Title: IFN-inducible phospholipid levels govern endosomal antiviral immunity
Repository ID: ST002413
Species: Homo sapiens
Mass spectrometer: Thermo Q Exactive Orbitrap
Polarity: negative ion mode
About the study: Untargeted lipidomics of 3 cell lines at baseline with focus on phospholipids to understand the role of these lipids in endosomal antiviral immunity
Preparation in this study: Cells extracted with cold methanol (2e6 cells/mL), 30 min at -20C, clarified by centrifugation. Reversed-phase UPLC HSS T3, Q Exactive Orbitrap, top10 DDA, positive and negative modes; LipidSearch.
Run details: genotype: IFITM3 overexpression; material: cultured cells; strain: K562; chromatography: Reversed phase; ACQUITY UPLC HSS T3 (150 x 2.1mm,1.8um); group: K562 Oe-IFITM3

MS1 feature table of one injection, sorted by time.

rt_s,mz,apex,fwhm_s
113,180.859,2.3e4,65
113,178.943,4.1e3,28
113,260.964,4.0e3,26
113,155.046,4.0e3,16
113,167.107,4.2e3,17
113,190.888,4.0e3,14
113,325.313,3.9e3,16
116,202.099,9.4e3,118
116,296.887,6.1e3,28
116,252.136,4.6e3,52
116,289.168,4.4e3,26
116,344.929,4.4e3,28
116,289.947,3.9e3,4
116,296.163,3.8e3,5
116,205.160,4.5e3,20
116,223.109,4.3e3,14
116,237.187,3.9e3,24
116,198.089,3.7e3,14
117,196.109,7.5e3,99
117,354.853,5.9e3,40
117,200.137,4.0e3,5
117,209.850,6.6e3,64
117,210.849,6.6e3,60
118,177.860,1.3e4,63
118,214.906,7.7e3,20
118,206.851,7.0e3,43
118,179.102,6.7e3,116
118,283.168,5.3e3,13
118,1265.984,4.7e3,9
118,305.070,4.4e3,7
118,239.068,4.3e3,5
118,182.857,6.6e3,38
118,249.150,4.2e3,5
119,265.218,4.0e3,8
119,237.872,3.7e3,13
119,189.864,6.5e3,62
119,165.019,5.6e3,39
119,437.854,4.8e3,45
119,205.099,4.1e3,6
119,268.237,4.1e3,3
120,193.087,4.4e3,4
120,362.902,4.2e3,19
120,287.152,3.9e3,42
120,252.897,4.1e3,49
121,211.109,2.0e4,74
121,298.248,4.5e3,9
121,292.916,4.1e3,30
121,207.125,4.1e3,16
121,212.130,3.8e3,22
121,174.861,1.3e4,71
121,192.078,9.1e3,99
121,237.975,5.7e3,22
121,218.094,4.5e3,11
122,213.909,2.2e4,108
122,152.082,8.6e3,44
122,160.976,6.8e3,16
122,248.583,5.8e3,7
122,343.214,5.0e3,4
122,340.860,4.3e3,5
122,186.078,4.2e3,24
122,183.067,3.9e3,13
122,158.072,3.9e3,5
122,1465.968,3.8e3,5
122,284.163,3.8e3,6
123,153.103,3.1e4,6
123,216.990,6.3e3,4
123,320.999,5.8e3,3
123,236.996,4.8e3,2
123,195.103,4.6e3,21
123,178.948,3.7e3,9
123,165.103,7.7e3,63
123,236.949,6.2e3,72
123,296.163,4.5e3,5
123,165.078,3.8e3,10
124,363.900,5.2e3,75
124,312.836,4.2e3,12
125,255.074,5.5e3,38
125,156.056,4.0e3,20
126,197.130,7.7e3,60
126,214.852,4.8e3,43
126,338.990,4.4e3,28
126,285.208,4.4e3,8
126,236.141,1.3e4,97
126,188.083,1.2e4,86
126,269.152,9.9e3,90
126,175.062,8.2e3,17
126,224.105,4.9e3,14
126,201.078,4.9e3,16
126,237.150,4.8e3,50
126,244.121,4.6e3,23
126,165.086,4.0e3,31
126,239.068,3.8e3,11
126,258.137,3.7e3,13
127,153.103,3.3e4,5
127,209.130,1.1e4,78
127,296.887,5.4e3,24
127,204.114,1.2e4,110
127,234.125,7.7e3,112
127,223.146,7.2e3,58
127,237.187,4.5e3,8
